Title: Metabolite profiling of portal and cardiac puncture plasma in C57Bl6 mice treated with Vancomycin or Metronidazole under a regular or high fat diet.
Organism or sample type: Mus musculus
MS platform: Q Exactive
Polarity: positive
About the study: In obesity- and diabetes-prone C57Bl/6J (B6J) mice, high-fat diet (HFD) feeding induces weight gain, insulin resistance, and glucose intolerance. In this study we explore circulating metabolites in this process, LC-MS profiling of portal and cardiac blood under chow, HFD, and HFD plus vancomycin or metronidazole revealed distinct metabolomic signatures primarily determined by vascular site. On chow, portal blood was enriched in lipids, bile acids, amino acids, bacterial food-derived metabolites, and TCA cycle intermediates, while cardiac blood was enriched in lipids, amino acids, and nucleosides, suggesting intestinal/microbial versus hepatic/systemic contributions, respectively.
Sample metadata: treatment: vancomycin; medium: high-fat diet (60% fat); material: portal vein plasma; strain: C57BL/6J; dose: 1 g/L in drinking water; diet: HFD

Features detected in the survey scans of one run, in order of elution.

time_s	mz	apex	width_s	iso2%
100	473.308	2.4e6	3	-
100	634.374	7.4e5	4	-
100	446.250	4.3e5	4	-
100	223.987	4.0e5	4	-
100	385.343	3.2e5	5	-
100	123.116	2.4e5	5	-
100	463.375	2.1e5	6	-
100	590.422	2.0e5	3	-
100	233.225	1.6e5	3	-
101	243.209	5.1e5	3	-
101	502.262	2.7e5	6	-
101	203.178	2.4e5	3	-
101	261.110	2.4e5	2	-
101	133.100	1.9e5	4	-
101	163.147	1.9e5	5	-
101	581.362	1.8e5	2	-
101	459.292	2.6e6	3	-
101	576.406	2.2e6	3	9
101	437.191	2.1e6	5	-
101	441.281	6.5e5	3	-
101	454.168	4.2e5	1	-
101	563.394	4.1e5	3	-
101	474.282	4.0e5	2	-
101	481.274	3.5e5	2	-
101	516.350	3.3e5	3	-
101	545.365	3.2e5	3	-
101	614.239	2.7e5	4	-
101	562.355	2.3e5	4	-
101	247.240	1.8e5	2	-
101	259.240	1.7e5	3	-
101	553.331	2.5e6	3	6
101	502.241	7.8e5	4	-
101	161.131	7.4e5	4	-
101	135.116	5.7e5	3	-
101	175.147	5.6e5	4	-
101	147.116	5.1e5	4	-
101	219.209	3.0e5	4	-
101	299.147	2.8e5	3	-
101	673.585	2.6e5	3	-
101	257.224	2.6e5	3	-
101	97.817	2.4e5	3	-
101	569.305	2.4e5	2	-
101	81.069	2.2e5	2	-
101	165.075	2.0e5	2	-
101	205.194	2.0e5	3	-
102	120.088	1.4e6	4	-
102	394.223	5.3e5	3	-
102	620.358	4.3e5	4	-
102	483.232	3.0e5	4	-
102	189.163	2.3e5	4	-
102	217.194	2.1e5	2	-
102	493.274	1.6e5	2	-
102	513.339	2.3e6	4	-
102	391.282	1.2e6	3	-
102	562.391	1.0e6	3	-
102	415.238	7.3e5	3	-
102	606.344	3.9e5	3	-
102	121.100	3.7e5	4	-
102	415.254	2.4e5	2	-
102	354.261	1.8e5	3	-
102	373.271	6.9e5	3	-
102	136.083	4.6e5	7	-
102	432.292	3.1e5	5	-
102	325.250	2.3e5	2	-
102	355.261	2.2e5	2	-
102	271.203	1.6e5	2	-
102	397.198	1.7e6	13	-
102	517.334	1.1e6	3	-
102	499.323	7.6e5	3	-
102	453.244	6.1e5	3	-
102	502.334	4.3e5	5	-
102	418.276	3.9e5	4	-
102	320.204	3.7e5	6	-
102	119.081	3.6e5	7	-
102	465.312	2.6e5	3	-
102	409.328	2.1e5	1	-
102	478.202	2.0e5	2	-
102	194.116	1.6e5	3	-
103	353.245	2.4e6	3	-
103	413.250	1.8e6	3	-
103	453.164	1.3e6	4	-
103	334.220	1.0e6	4	-
103	431.297	9.1e5	5	-
103	362.251	5.0e5	6	-
103	539.316	4.4e5	4	-
103	440.231	3.8e5	3	-
103	510.220	2.4e5	2	-
103	111.020	2.4e5	2	-
103	592.328	2.3e5	2	-
103	345.261	2.3e5	1	-
103	546.361	2.3e5	3	-
103	678.399	1.8e5	2	-
103	91.054	1.7e5	4	-
103	105.069	1.7e5	2	-
103	611.498	1.5e5	2	-
103	488.319	2.0e6	4	-
103	474.303	1.8e6	4	-
103	345.224	4.7e5	5	-
103	180.101	3.7e5	4	-
103	441.245	2.5e5	4	-
103	283.142	2.2e5	5	-
103	157.049	2.2e5	4	-
103	481.217	1.9e5	1	-
103	458.271	1.8e6	3	-
103	277.126	1.2e6	5	-
103	646.535	1.1e6	3	-
103	317.193	1.1e6	4	-
103	133.064	7.3e5	5	-
103	655.270	2.8e5	5	-
103	639.239	2.3e5	1	-
103	449.146	2.1e5	3	-
103	301.152	1.9e5	2	-
103	429.188	1.7e5	3	-
103	144.981	1.6e6	1	-
103	439.227	1.4e6	3	-
103	511.285	9.0e5	3	-
103	86.096	7.5e5	1	-
103	348.235	4.1e5	6	-
103	413.214	3.5e5	8	-
103	203.090	3.4e5	3	-
103	651.642	2.8e5	2	-
103	541.274	2.4e5	2	-
103	294.153	2.3e5	4	-
103	335.223	2.2e5	3	-
103	476.215	2.1e5	3	-
103	453.280	1.9e5	1	-
103	650.369	1.8e5	2	-
103	430.276	1.7e5	2	-
103	463.228	1.6e5	2	-
104	465.243	1.1e6	4	-
104	451.228	7.7e5	2	-
104	449.326	2.9e5	3	-
104	631.616	2.4e5	2	-
104	385.219	1.7e6	3	-
104	648.624	1.5e6	3	-
104	418.173	1.0e6	4	-
104	306.189	6.3e5	5	-
104	313.235	5.3e5	5	-
104	397.219	4.0e5	5	-
104	331.209	3.8e5	5	-
104	113.059	2.7e5	5	-
104	219.194	1.9e5	2	-
104	632.628	1.8e5	2	-
104	505.322	1.7e5	1	-
104	647.610	1.6e5	2	-
104	622.608	9.3e5	3	-
104	315.131	8.3e5	5	-
104	425.211	7.6e5	3	-
104	411.196	5.2e5	3	-
104	650.639	4.9e5	3	-
104	331.245	4.3e5	3	-
104	411.234	4.2e5	5	-
104	388.157	3.8e5	4	-
104	390.245	3.5e5	5	-
104	269.209	2.7e5	4	-
104	636.624	2.7e5	3	-
104	238.179	2.7e5	3	-
104	117.069	1.6e5	5	-
104	295.115	1.5e6	10	-
104	497.269	1.3e6	3	-
104	299.219	1.0e6	4	-
104	430.240	6.9e5	3	-
104	630.613	4.9e5	3	-
104	620.592	4.7e5	3	-
104	399.271	4.3e5	3	-
104	129.090	3.9e5	4	-
104	388.266	3.4e5	5	-
104	100.075	2.9e5	2	-
104	284.293	1.7e5	2	-
104	235.168	1.6e5	2	-
105	317.230	1.6e6	4	-
105	256.189	1.5e6	3	-
105	420.293	1.4e6	3	-
105	371.204	8.3e5	3	-
105	103.800	6.7e5	5	-
105	437.211	6.4e5	5	-
105	253.178	3.6e5	5	-
105	157.121	3.5e5	4	-
105	102.091	3.4e5	3	-
105	386.206	2.9e5	2	-
105	646.608	2.6e5	3	-
105	289.162	2.6e5	3	-
105	273.215	2.3e5	2	-
105	309.204	2.3e5	4	-
105	101.059	2.2e5	2	-
105	634.607	2.2e5	2	-
105	265.178	1.9e5	3	-
105	372.152	1.9e5	2	-
105	608.593	1.9e5	2	-
105	521.212	1.7e5	2	-
105	560.229	1.6e5	3	-
105	375.199	1.5e6	3	-
105	385.256	8.3e5	3	-
105	462.274	5.8e5	3	-
105	425.249	5.6e5	4	-
105	211.108	4.8e5	3	-
105	369.179	3.7e5	2	-
105	604.598	3.3e5	3	-
105	195.137	2.8e5	4	-
105	392.225	2.7e6	3	-
105	346.220	1.7e6	4	-
105	156.137	7.3e5	3	-
105	274.199	5.2e5	9	-
105	174.148	2.6e5	2	-
105	249.147	2.6e5	3	-
105	397.181	2.5e5	3	-
105	343.126	2.4e5	4	-
105	129.127	1.9e5	2	-
106	483.253	1.3e6	3	-
106	406.277	1.2e6	3	-
106	371.240	1.2e6	3	-
106	389.250	9.3e5	3	-
106	423.196	4.6e5	5	-
106	139.111	4.0e5	4	-
106	242.173	3.9e5	3	-
106	217.142	3.0e5	3	-
106	265.102	2.4e5	4	-
106	357.188	2.3e5	3	-
106	302.230	2.2e5	6	-
106	243.194	1.8e5	3	-
106	447.256	1.8e6	3	-
106	327.214	5.2e5	3	-
106	371.276	4.6e5	3	-
106	325.197	4.4e5	4	-
106	375.271	4.3e5	2	-
106	374.251	4.2e5	5	-
106	210.111	3.4e5	1	-
106	178.085	2.8e5	3	-
106	594.577	2.6e5	3	-
106	124.111	2.1e5	2	-
106	348.162	1.7e5	2	-
106	330.224	1.6e5	3	-
106	459.256	1.6e5	6	-
106	378.209	1.6e6	3	-
106	332.204	1.4e6	3	-
106	361.183	1.2e6	3	-
106	357.224	7.5e5	3	-
106	375.235	6.8e5	3	-
106	279.111	5.3e5	3	-
106	203.127	4.4e5	2	-
106	295.188	3.9e5	3	-
106	311.219	2.9e5	2	-
106	255.194	2.7e5	4	-
106	300.215	2.2e5	2	-
106	383.203	2.1e5	4	-
106	230.173	2.1e5	4	-
106	293.172	1.9e5	5	-
106	304.246	1.5e5	1	-
106	392.261	7.9e5	3	-
106	273.204	6.9e5	2	-
106	409.180	4.6e5	4	-
106	297.204	4.4e5	6	-
106	268.153	4.2e5	4	-
106	402.208	2.9e5	1	-
106	631.234	2.4e5	3	-
106	510.220	2.4e5	2	-
107	415.231	2.5e6	5	-
107	241.178	2.2e6	5	-
107	329.147	1.5e6	5	-
107	218.137	1.3e6	6	-
107	469.238	1.2e6	3	-
107	260.192	1.1e6	4	-
107	315.178	1.1e6	5	-
107	304.173	8.8e5	5	-
107	246.168	8.5e5	6	-
107	318.189	8.4e5	3	-
107	350.215	8.0e5	3	-
107	358.219	8.0e5	6	-
107	228.158	7.1e5	3	-
107	301.162	6.9e5	4	-
107	364.194	5.2e5	3	-
107	333.188	3.9e5	2	-
107	391.212	3.5e5	3	-
107	306.225	3.4e5	3	-
107	185.127	3.2e5	2	-
107	307.188	2.1e5	4	-
107	417.281	1.3e6	5	-
107	276.215	1.1e6	4	-
107	641.255	1.0e6	4	-
107	406.313	6.7e5	3	-
107	357.261	5.8e5	2	-
107	143.106	5.3e5	3	-
107	508.205	4.1e5	3	-
107	149.095	3.8e5	4	-
107	365.190	3.7e5	3	-
107	347.167	3.7e5	3	-
107	666.636	3.5e5	2	-
107	210.148	3.2e5	2	-
107	262.036	2.9e5	3	-
107	115.075	2.4e5	4	-
107	226.151	1.8e5	3	-
107	538.516	1.1e6	3	-
107	287.147	5.9e5	5	-
107	311.182	5.8e5	4	-
107	378.246	4.9e5	4	-
107	423.211	4.9e5	2	-
107	282.168	3.4e5	4	-
107	612.248	3.2e5	2	-
107	350.178	3.1e5	3	-
107	341.229	3.0e5	3	-
107	298.199	2.6e5	3	-
107	333.152	2.4e5	2	-
107	390.208	1.6e6	3	-
107	376.193	1.1e6	2	-
107	313.139	7.2e5	3	-
107	97.101	7.0e5	3	-
107	221.152	6.9e5	5	-
107	520.506	5.4e5	2	-
107	274.163	4.1e5	3	-
107	395.165	3.1e5	2	-
107	284.184	2.8e5	3	-
108	387.199	2.0e6	4	-
108	383.237	1.5e6	3	-
108	320.241	1.3e6	3	-
108	120.088	1.2e6	1	-
108	329.193	1.1e6	5	-
108	455.222	8.8e5	3	-
108	419.225	7.5e5	3	-
108	344.203	5.7e5	5	-
108	272.184	5.4e5	6	-
108	221.116	3.9e5	4	-
108	216.158	3.8e5	3	-
108	362.178	3.4e5	4	-
108	286.199	3.3e5	5	-
108	448.251	2.6e5	2	-
108	219.100	2.6e5	3	-
108	473.271	2.4e5	3	-
108	381.214	2.2e5	3	-
108	288.215	1.8e5	6	-
108	239.162	2.4e6	4	-
108	269.127	1.2e6	5	-
108	155.106	1.2e6	6	-
108	441.207	8.2e5	3	-
108	237.110	7.1e5	4	-
108	375.152	6.2e5	3	-
108	364.230	5.9e5	5	-
108	83.085	4.7e5	2	-
108	322.183	4.1e5	2	-
108	207.137	4.0e5	2	-
108	330.188	3.7e5	3	-
108	323.181	3.5e5	3	-
108	508.309	3.2e5	3	-
108	242.145	2.9e5	3	-
108	711.364	2.8e5	2	-
108	359.240	2.7e5	2	-
108	205.121	2.1e5	10	-
108	401.214	2.6e6	5	-
108	254.137	7.4e5	4	-
108	281.172	6.6e5	5	-
108	415.186	6.4e5	2	-
108	146.059	4.2e5	3	-
109	437.190	2.4e6	3	-
109	422.235	1.6e6	4	-
109	453.164	9.3e5	4	-
109	109.101	6.6e5	6	-
109	185.116	6.0e5	5	-
109	107.085	5.7e5	6	-
109	309.165	5.4e5	2	-
109	251.126	5.3e5	6	-
109	427.191	5.0e5	2	-
109	539.519	4.1e5	3	-
109	298.134	3.2e5	3	-
109	83.617	3.1e5	4	-
109	290.157	2.8e5	2	-
109	218.116	2.6e5	2	-
109	524.500	2.2e5	2	-
109	347.240	1.8e6	2	-
109	256.153	1.4e6	5	-
109	223.131	1.2e6	4	-
109	198.184	9.9e5	5	-
109	285.092	9.3e5	2	-
109	175.096	5.3e5	2	-
109	163.074	3.9e5	3	-
109	284.293	3.8e5	2	-
109	184.985	3.7e5	3	-
109	296.119	3.4e5	2	-
109	191.142	3.2e5	3	-
109	144.981	2.9e5	1	-
109	316.173	2.8e5	4	-
109	370.105	2.7e5	2	-
109	308.292	2.5e5	2	-
109	302.194	2.3e5	5	-
109	278.194	1.4e6	3	-
109	157.085	1.3e6	3	-
109	245.173	1.2e6	3	-
109	260.184	9.9e5	3	-
109	225.147	9.3e5	6	-
109	283.150	8.4e5	3	-
109	611.245	4.9e5	6	-
109	140.999	3.7e5	3	-
109	279.121	3.0e5	10	-
109	625.260	2.7e5	5	-
109	254.210	2.7e5	2	-
109	369.222	2.5e5	2	-
109	262.199	2.4e5	3	-
109	300.186	2.0e5	3	-
109	289.189	2.0e5	1	-
109	209.152	7.2e5	4	-
109	133.064	6.8e5	4	-
109	227.163	6.7e5	6	-
